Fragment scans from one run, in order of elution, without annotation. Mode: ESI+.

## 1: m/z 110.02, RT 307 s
# Product m/z	Height
87.004	100
79.018	24
88.023	18
56.965	15
96.010	12
88.005	6
86.007	6
77.999	5
78.995	5
97.010	5

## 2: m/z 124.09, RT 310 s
# Product m/z	Height
79.018	100
88.024	76
56.966	33
124.087	19
70.013	8
95.049	4
97.029	4

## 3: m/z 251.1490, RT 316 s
# Product m/z	Height
171.014	100
211.081	44
251.148	20
155.019	17
193.070	10
172.013	8
212.951	8
203.938	7
139.039	5
212.082	4

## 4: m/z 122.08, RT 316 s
# Product m/z	Height
79.018	100
88.024	73
56.966	29
70.013	11
61.040	7
95.050	5
122.081	4
104.071	4

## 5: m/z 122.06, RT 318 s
# Product m/z	Height
79.018	100
88.024	75
56.966	28
70.013	9
61.040	6

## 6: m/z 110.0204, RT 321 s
# Product m/z	Height
87.004	100
79.018	27
88.024	18
56.966	17
96.010	12
77.999	5
97.010	5
88.005	5
86.007	5

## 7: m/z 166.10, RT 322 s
# Product m/z	Height
84.960	100
124.087	72
102.970	30
120.981	23
166.097	18
116.966	10
143.996	9
139.982	9
141.978	8
125.071	5

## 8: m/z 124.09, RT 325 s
# Product m/z	Height
79.018	100
88.024	75
56.966	33
70.013	10
124.087	10
97.029	4

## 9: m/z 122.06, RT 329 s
# Product m/z	Height
79.018	100
88.024	73
56.966	28
70.013	11
61.040	8

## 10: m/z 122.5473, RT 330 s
# Product m/z	Height
79.018	100
88.024	71
56.966	29
70.013	10
61.040	5

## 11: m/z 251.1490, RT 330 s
# Product m/z	Height
171.014	100
211.081	51
251.149	22
155.019	20
172.014	11
212.082	10
193.070	9
212.951	9
98.984	8
195.086	7

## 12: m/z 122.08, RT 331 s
# Product m/z	Height
79.018	100
88.024	68
56.966	29
70.013	11
61.040	6

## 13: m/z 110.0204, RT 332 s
# Product m/z	Height
87.004	100
79.018	27
88.023	17
56.965	17
96.010	12
77.999	7
86.007	6
88.004	6
97.010	4

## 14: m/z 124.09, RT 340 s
# Product m/z	Height
79.018	100
88.024	71
56.965	35
70.013	11
124.087	9

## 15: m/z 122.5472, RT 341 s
# Product m/z	Height
79.018	100
88.024	73
56.965	30
70.013	10
61.040	5
97.029	4

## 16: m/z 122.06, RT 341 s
# Product m/z	Height
79.018	100
88.024	75
56.965	31
70.013	11
61.040	7

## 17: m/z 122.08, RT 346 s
# Product m/z	Height
79.018	100
88.024	69
56.965	28
70.013	10
61.040	9
95.049	4
97.029	4

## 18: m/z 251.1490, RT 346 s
# Product m/z	Height
171.013	100
211.081	42
251.148	17
155.018	16
172.014	13
212.950	9
212.083	9
195.086	8
139.038	5
153.003	5

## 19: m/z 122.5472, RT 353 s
# Product m/z	Height
79.018	100
88.024	78
56.966	29
70.013	10
61.040	7
95.049	4
97.029	4

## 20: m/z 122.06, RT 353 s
# Product m/z	Height
79.018	100
88.024	72
56.966	29
70.013	10
61.040	5

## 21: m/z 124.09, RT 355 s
# Product m/z	Height
79.018	100
88.024	75
56.966	37
124.087	16
70.013	10
97.029	5

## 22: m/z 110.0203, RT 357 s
# Product m/z	Height
87.004	100
79.018	29
88.023	22
56.965	18
96.010	12
77.999	7
97.010	6
86.007	5
88.005	4

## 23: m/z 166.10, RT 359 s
# Product m/z	Height
84.960	100
124.087	85
120.981	36
102.970	34
166.097	24
116.966	12
143.996	11
139.982	10
141.978	10
138.992	9

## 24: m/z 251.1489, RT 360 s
# Product m/z	Height
171.013	100
211.081	51
155.019	24
251.148	22
172.014	12
212.951	11
212.082	11
195.086	10
98.984	5
93.070	4

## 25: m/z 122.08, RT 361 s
# Product m/z	Height
79.018	100
88.023	82
56.965	31
61.040	10
70.013	9
97.029	5
95.049	4
122.081	4

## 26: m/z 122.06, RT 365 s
# Product m/z	Height
79.018	100
88.024	69
56.966	28
70.013	10
61.040	6

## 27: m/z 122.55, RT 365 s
# Product m/z	Height
79.018	100
88.023	75
56.965	29
70.013	11
61.040	7
95.049	5

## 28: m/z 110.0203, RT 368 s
# Product m/z	Height
87.004	100
79.018	29
88.023	24
56.965	19
96.010	12
88.004	6
77.999	6
97.010	5
86.007	5

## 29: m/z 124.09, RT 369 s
# Product m/z	Height
79.018	100
88.024	74
56.966	35
124.087	15
70.013	11

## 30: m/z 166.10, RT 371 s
# Product m/z	Height
84.960	100
124.087	95
120.981	39
102.970	36
166.097	26
143.996	12
116.966	12
138.992	10
139.982	10
141.978	10

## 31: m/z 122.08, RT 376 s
# Product m/z	Height
79.018	100
88.024	74
56.966	31
70.013	10
61.040	9
104.071	5
95.050	5
122.081	4

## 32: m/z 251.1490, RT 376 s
# Product m/z	Height
171.014	100
211.081	53
251.148	22
155.019	19
172.013	10
153.003	10
195.085	6
212.952	6
212.082	5
139.039	5

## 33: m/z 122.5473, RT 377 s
# Product m/z	Height
79.018	100
88.024	68
56.966	29
70.013	11
61.040	5

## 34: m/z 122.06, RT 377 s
# Product m/z	Height
79.018	100
88.024	74
56.966	29
61.040	10
70.013	9
104.071	5
95.049	4

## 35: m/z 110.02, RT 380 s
# Product m/z	Height
87.004	100
79.018	28
88.024	24
56.966	20
96.010	14
97.010	5
88.005	5
77.999	5
86.007	5

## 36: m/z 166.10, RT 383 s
# Product m/z	Height
84.960	100
124.087	75
102.970	27
166.097	22
120.981	18
116.966	10
141.978	8
143.996	8
139.982	8
125.071	5

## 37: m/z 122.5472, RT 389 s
# Product m/z	Height
79.018	100
88.023	79
56.965	28
70.013	10
61.040	6
97.029	4

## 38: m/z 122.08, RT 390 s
# Product m/z	Height
79.018	100
88.023	68
56.965	28
70.013	12
61.040	7

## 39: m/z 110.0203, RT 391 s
# Product m/z	Height
87.004	100
79.018	34
88.023	24
56.966	20
96.010	13
86.007	6
97.010	6
77.999	5
88.005	5
70.013	4

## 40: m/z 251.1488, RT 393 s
# Product m/z	Height
171.014	100
211.081	54
251.148	18
155.019	17
172.013	12
212.083	10
139.038	10
212.951	5
193.071	5
98.984	5

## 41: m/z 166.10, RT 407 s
# Product m/z	Height
124.087	100
84.960	98
120.981	36
102.970	35
166.097	29
116.966	14
139.982	13
143.996	12
141.978	11
138.992	8

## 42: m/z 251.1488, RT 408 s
# Product m/z	Height
171.013	100
211.081	42
155.018	17
251.149	16
172.013	12
212.950	10
212.082	9
193.070	9
121.028	8
153.003	7

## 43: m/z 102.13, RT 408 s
# Product m/z	Height
100.076	100
102.128	11
56.966	4
60.045	4

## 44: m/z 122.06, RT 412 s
# Product m/z	Height
79.018	100
88.024	70
56.965	28
70.013	10
61.040	8

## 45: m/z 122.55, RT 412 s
# Product m/z	Height
79.018	100
88.024	78
56.966	30
70.013	11
61.040	6
97.029	4

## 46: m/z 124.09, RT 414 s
# Product m/z	Height
79.018	100
88.024	77
56.966	36
124.087	34
70.013	10
95.049	5
97.029	4

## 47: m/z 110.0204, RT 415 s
# Product m/z	Height
87.004	100
79.018	26
88.023	23
56.965	20
96.010	13
77.999	5
97.010	5
88.004	5

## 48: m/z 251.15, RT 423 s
# Product m/z	Height
171.014	100
211.081	55
251.148	38
155.019	17
212.950	16
193.071	12
195.086	12
172.014	11
212.082	10
104.107	7

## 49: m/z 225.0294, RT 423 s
# Product m/z	Height
137.971	100
160.987	85
101.950	72
155.983	53
159.969	52
119.960	51
178.997	47
131.974	42
113.964	35
207.185	23

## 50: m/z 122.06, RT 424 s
# Product m/z	Height
79.018	100
88.023	75
56.965	28
70.013	10
61.040	9
104.071	4
97.029	4

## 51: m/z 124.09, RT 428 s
# Product m/z	Height
79.018	100
88.024	77
124.087	46
56.966	34
70.013	9
95.050	5

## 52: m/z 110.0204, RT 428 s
# Product m/z	Height
87.004	100
79.018	24
88.024	18
56.966	14
96.010	13
77.999	6
88.005	6
97.010	5
86.007	5

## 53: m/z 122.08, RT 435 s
# Product m/z	Height
79.018	100
88.024	72
56.965	28
70.013	11
61.040	7
95.049	4

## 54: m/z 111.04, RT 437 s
# Product m/z	Height
87.004	100
79.018	19
88.023	16
56.965	15
96.010	12
97.010	5
77.999	5
88.005	5

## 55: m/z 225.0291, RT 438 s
# Product m/z	Height
137.971	100
160.987	75
101.950	66
155.982	56
119.960	55
178.997	43
113.964	41
159.969	39
131.974	38
207.185	30

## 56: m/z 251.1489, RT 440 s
# Product m/z	Height
171.014	100
211.081	49
251.149	18
193.070	16
155.018	15
212.951	11
136.061	10
212.083	6
172.013	6
194.941	5

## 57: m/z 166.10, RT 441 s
# Product m/z	Height
124.087	100
84.960	54
166.097	28
102.970	20
120.981	17
125.071	8
116.966	7
141.978	6
143.996	6
139.982	5

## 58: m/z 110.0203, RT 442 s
# Product m/z	Height
87.004	100
79.018	32
88.023	25
56.965	24
96.009	15
77.999	8
97.010	6
88.005	6
70.013	4
67.055	4

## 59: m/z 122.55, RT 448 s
# Product m/z	Height
79.018	100
88.023	73
56.965	29
70.013	13
61.040	6
95.049	4

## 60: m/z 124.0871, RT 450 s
# Product m/z	Height
79.018	100
88.024	69
124.087	52
56.966	43
70.013	9
95.050	4

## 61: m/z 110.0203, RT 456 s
# Product m/z	Height
87.004	100
79.018	25
88.024	24
56.966	20
96.010	13
97.010	8
88.005	7
77.999	5
67.055	5
86.007	5

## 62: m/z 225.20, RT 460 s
# Product m/z	Height
137.971	100
160.987	94
207.185	70
101.950	68
178.997	55
155.982	51
119.960	50
159.969	44
113.964	30
131.974	29

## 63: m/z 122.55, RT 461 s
# Product m/z	Height
79.018	100
88.023	76
56.965	32
70.013	11
97.029	5
95.049	5
61.040	4

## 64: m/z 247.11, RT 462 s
# Product m/z	Height
124.087	100
183.972	9
125.091	7
147.065	7
129.054	5
155.977	4
148.086	4

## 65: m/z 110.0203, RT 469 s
# Product m/z	Height
87.004	100
79.018	24
88.023	22
56.965	19
96.010	12
97.010	9
88.005	6
77.999	5

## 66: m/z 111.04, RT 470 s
# Product m/z	Height
87.004	100
79.018	25
56.965	19
88.023	19
96.010	14
88.005	8
97.010	7

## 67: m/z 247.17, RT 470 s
# Product m/z	Height
124.087	100
147.065	8
183.971	7
125.091	7
155.976	6
129.054	5
171.101	5

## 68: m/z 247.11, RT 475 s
# Product m/z	Height
124.087	100
183.972	11
147.065	8
129.054	6
125.090	6
189.113	5
155.977	5
171.101	4

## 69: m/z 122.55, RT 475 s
# Product m/z	Height
79.018	100
88.024	69
56.965	31
70.013	14
97.029	4

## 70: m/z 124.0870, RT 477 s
# Product m/z	Height
79.018	100
88.024	84
124.087	71
56.966	38
70.013	9
97.029	5
95.050	5

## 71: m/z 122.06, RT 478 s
# Product m/z	Height
79.018	100
88.024	75
56.966	31
70.013	11
97.029	5
104.071	4

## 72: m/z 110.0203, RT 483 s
# Product m/z	Height
87.004	100
79.018	22
88.024	20
56.966	15
96.010	14
97.010	7
88.005	5
86.007	5
67.055	5
77.999	4

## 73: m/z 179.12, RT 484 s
# Product m/z	Height
134.096	100
135.100	11
154.969	9
98.984	9
139.982	5
179.117	4

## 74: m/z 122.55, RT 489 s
# Product m/z	Height
79.018	100
88.024	78
56.966	29
70.013	9
97.029	5
95.049	5
104.071	4

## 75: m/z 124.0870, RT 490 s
# Product m/z	Height
79.018	100
88.024	90
124.087	77
56.965	41
70.013	11
97.029	5
95.050	5

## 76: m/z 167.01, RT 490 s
# Product m/z	Height
124.087	100
84.960	32
125.071	9
102.970	7
125.090	7
120.981	4

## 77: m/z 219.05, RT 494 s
# Product m/z	Height
217.104	100
178.950	20
98.984	9
154.969	8
149.012	6
191.058	5
209.069	5
219.053	5
189.043	5
56.965	4

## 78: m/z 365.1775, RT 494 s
# Product m/z	Height
365.177	100
267.883	11
190.177	2
92.045	2
276.872	1
318.774	1
52.978	1

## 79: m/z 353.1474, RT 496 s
# Product m/z	Height
219.054	100
191.059	60
209.069	32
237.064	27
189.043	17
307.142	15
133.017	15
207.054	9
151.028	8
220.057	8

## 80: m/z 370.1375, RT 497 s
# Product m/z	Height
236.043	100
254.054	77
191.059	42
209.069	35
147.065	20
189.043	14
151.028	12
237.047	11
133.017	11
207.053	11

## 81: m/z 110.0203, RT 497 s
# Product m/z	Height
87.004	100
79.018	18
88.023	15
56.965	14
96.010	13
97.010	7
88.005	6
77.999	5
86.007	5

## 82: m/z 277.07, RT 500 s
# Product m/z	Height
236.043	100
149.023	90
191.059	65
254.054	62
209.069	32
213.922	28
189.043	25
151.028	22
133.017	19
207.031	15

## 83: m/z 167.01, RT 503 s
# Product m/z	Height
124.087	100
84.960	27
125.071	8
102.970	6
125.090	6

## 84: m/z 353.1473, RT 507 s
# Product m/z	Height
219.053	100
191.059	55
237.064	25
209.069	24
307.142	15
189.043	13
133.017	8
220.057	8
151.027	7
207.054	6

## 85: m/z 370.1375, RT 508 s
# Product m/z	Height
236.043	100
254.054	71
191.058	47
209.069	28
189.043	21
147.065	11
151.027	11
133.017	9
56.965	8
277.069	8

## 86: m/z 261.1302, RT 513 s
# Product m/z	Height
261.130	100
219.053	26
191.058	24
209.069	15
151.028	11
237.064	11
133.017	10
56.966	10
189.043	9
207.053	5

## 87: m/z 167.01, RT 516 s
# Product m/z	Height
124.087	100
84.960	23
125.071	8
125.090	7
102.970	7

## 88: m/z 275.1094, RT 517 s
# Product m/z	Height
275.109	100
171.014	41
211.081	20
236.043	18
191.058	18
254.054	17
212.951	15
153.956	12
155.019	10
217.105	10

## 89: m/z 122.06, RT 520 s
# Product m/z	Height
79.018	100
88.023	77
56.965	33
70.013	11
104.071	5
97.029	4

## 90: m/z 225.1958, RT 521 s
# Product m/z	Height
207.185	100
225.195	47
208.188	17
101.950	12
95.061	10
181.950	9
163.940	7
119.960	6
160.986	6
137.971	6

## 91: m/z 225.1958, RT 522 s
# Product m/z	Height
207.185	100
225.195	48
101.950	15
208.188	14
95.061	9
160.986	6
137.971	5
119.960	5

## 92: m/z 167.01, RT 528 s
# Product m/z	Height
124.087	100
84.960	21
125.090	7
125.071	7

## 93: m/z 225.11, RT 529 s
# Product m/z	Height
207.185	100
208.188	14
101.950	8
160.986	7
95.061	5
119.960	5
225.109	4

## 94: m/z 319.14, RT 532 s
# Product m/z	Height
319.135	100
261.130	14
285.892	8
157.083	8
267.882	7
107.966	3
295.877	2
203.022	2
262.132	2
103.095	1

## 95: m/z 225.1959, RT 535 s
# Product m/z	Height
207.185	100
225.196	56
208.188	17
95.061	8
101.950	8

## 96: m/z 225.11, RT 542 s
# Product m/z	Height
207.185	100
208.188	16
101.950	5
95.061	4

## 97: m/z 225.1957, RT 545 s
# Product m/z	Height
207.185	100
225.195	66
208.188	16
95.061	10
101.950	5

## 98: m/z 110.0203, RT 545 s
# Product m/z	Height
87.004	100
88.024	14
79.018	13
96.010	13
56.965	10
86.007	7
97.010	6
88.004	6
77.999	5

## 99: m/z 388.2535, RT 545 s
# Product m/z	Height
89.060	100
133.086	53
177.112	12
371.227	7
90.063	5
134.089	5
149.023	5

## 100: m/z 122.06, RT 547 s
# Product m/z	Height
79.018	100
88.023	78
56.965	31
70.013	10
97.029	4

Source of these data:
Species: Streptomyces griseoflavus
Acquired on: Q Exactive
Study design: LC-MS analysis of a liquid chromatography purified hormaomycin sample from Streptomyces griseoflavus W384. The single run serves as a reference for the natural product hormaomycin.
Preparation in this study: LC-purified hormaomycin analysed on a Q Exactive mass spectrometer.
Strain: W384
Run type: standard
Method: Q Exactive
Material: hormaomycin (LC purified)
Title: hormaomycin (Streptomyces griseoflavus W384)
Accession: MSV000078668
